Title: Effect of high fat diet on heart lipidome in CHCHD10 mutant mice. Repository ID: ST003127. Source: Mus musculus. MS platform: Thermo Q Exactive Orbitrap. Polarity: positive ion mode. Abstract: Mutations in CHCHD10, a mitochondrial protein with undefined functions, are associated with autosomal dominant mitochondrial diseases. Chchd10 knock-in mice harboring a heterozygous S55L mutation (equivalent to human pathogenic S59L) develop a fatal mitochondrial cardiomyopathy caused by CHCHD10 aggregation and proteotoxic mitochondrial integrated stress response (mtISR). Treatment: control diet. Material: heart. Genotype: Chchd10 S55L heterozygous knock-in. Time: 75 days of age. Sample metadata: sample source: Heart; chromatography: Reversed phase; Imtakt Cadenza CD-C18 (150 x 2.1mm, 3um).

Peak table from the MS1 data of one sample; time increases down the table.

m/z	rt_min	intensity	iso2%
424.8591	1.96	4.6e5	-
354.9941	1.96	4.3e5	-
416.9167	1.96	4.3e5	-
316.9819	1.96	4.2e5	-
530.9986	1.96	4.2e5	-
660.8939	1.96	4.0e5	-
334.9524	1.96	3.9e5	-
261.9275	1.96	3.9e5	-
475.9407	1.96	3.7e5	-
271.1368	1.96	3.6e5	-
419.0405	1.96	3.4e5	-
251.1361	1.96	3.3e5	-
343.8527	1.96	3.2e5	-
438.8359	1.96	3.1e5	-
408.8850	1.96	3.0e5	-
501.9809	1.96	2.8e5	-
298.9923	1.96	2.7e5	-
292.1971	1.96	2.7e5	-
518.0787	1.96	2.5e5	-
509.0169	1.96	2.5e5	-
348.9295	1.98	4.6e6	19
364.9035	1.98	3.6e6	-
511.9001	1.98	1.9e6	-
435.9883	1.98	1.8e6	-
495.9259	1.98	1.8e6	-
451.9621	1.98	1.7e6	-
398.0324	1.98	1.6e6	-
389.1788	1.98	1.5e6	-
414.0062	1.98	1.5e6	-
321.2013	1.98	1.4e6	-
473.9444	1.98	1.3e6	-
366.9010	1.98	1.2e6	-
282.0481	1.98	1.0e6	-
523.0472	1.98	1.0e6	-
344.9991	1.98	9.8e5	-
458.0167	1.98	9.2e5	-
527.8740	1.98	8.2e5	-
279.1908	1.98	7.8e5	-
457.9700	1.98	7.6e5	-
561.0029	1.98	7.6e5	-
658.8962	1.98	7.5e5	-
442.0427	1.98	7.4e5	-
329.0252	1.98	7.4e5	-
326.9477	1.98	7.1e5	-
322.0543	1.98	6.8e5	-
479.9521	1.98	6.8e5	-
489.9180	1.98	6.5e5	-
513.8972	1.98	6.5e5	-
576.9760	1.98	6.1e5	-
301.0547	1.98	6.0e5	-
420.0143	1.98	5.9e5	-
549.9802	1.98	5.8e5	-
432.2695	1.98	5.8e5	-
512.0240	1.98	5.6e5	-
636.9148	1.98	5.4e5	-
674.8700	1.98	4.9e5	-
541.0171	1.98	4.7e5	-
626.0648	1.98	4.6e5	-
288.9918	1.98	4.6e5	-
474.0682	1.98	4.4e5	-
620.9406	1.98	4.2e5	-
295.0000	1.98	4.1e5	-
437.9842	1.98	4.0e5	-
453.9592	1.98	4.0e5	-
529.8710	1.98	3.9e5	-
493.0429	1.98	3.8e5	-
598.9583	1.98	3.7e5	-
346.2329	1.98	3.6e5	-
525.2843	1.98	3.5e5	-
642.9217	1.98	3.5e5	-
652.8871	1.98	3.1e5	-
491.9957	1.98	3.0e5	-
266.0741	1.98	3.0e5	-
306.1879	1.98	2.9e5	-
273.0178	1.98	2.9e5	-
284.0983	1.98	2.9e5	-
676.8676	1.98	2.7e5	-
605.0136	1.98	2.6e5	-
821.8668	1.98	2.6e5	-
287.8923	1.98	2.5e5	-
811.0307	1.98	2.4e5	-
614.9327	1.98	2.4e5	-
275.9754	1.98	2.4e5	-
291.0694	2.00	3.1e6	-
539.0213	2.00	1.7e6	-
251.0360	2.00	1.2e6	-
315.1420	2.00	7.0e5	-
422.1386	2.00	6.8e5	-
438.1126	2.00	5.3e5	-
454.0399	2.00	5.3e5	-
404.0874	2.00	4.4e5	-
545.0757	2.00	4.3e5	-
420.0609	2.00	4.1e5	-
264.1425	2.00	4.0e5	-
295.0467	2.00	3.7e5	-
501.0654	2.00	3.6e5	-
480.1228	2.00	3.4e5	-
376.0504	2.00	3.1e5	-
332.0957	2.00	3.1e5	-
723.9728	2.00	3.1e5	-
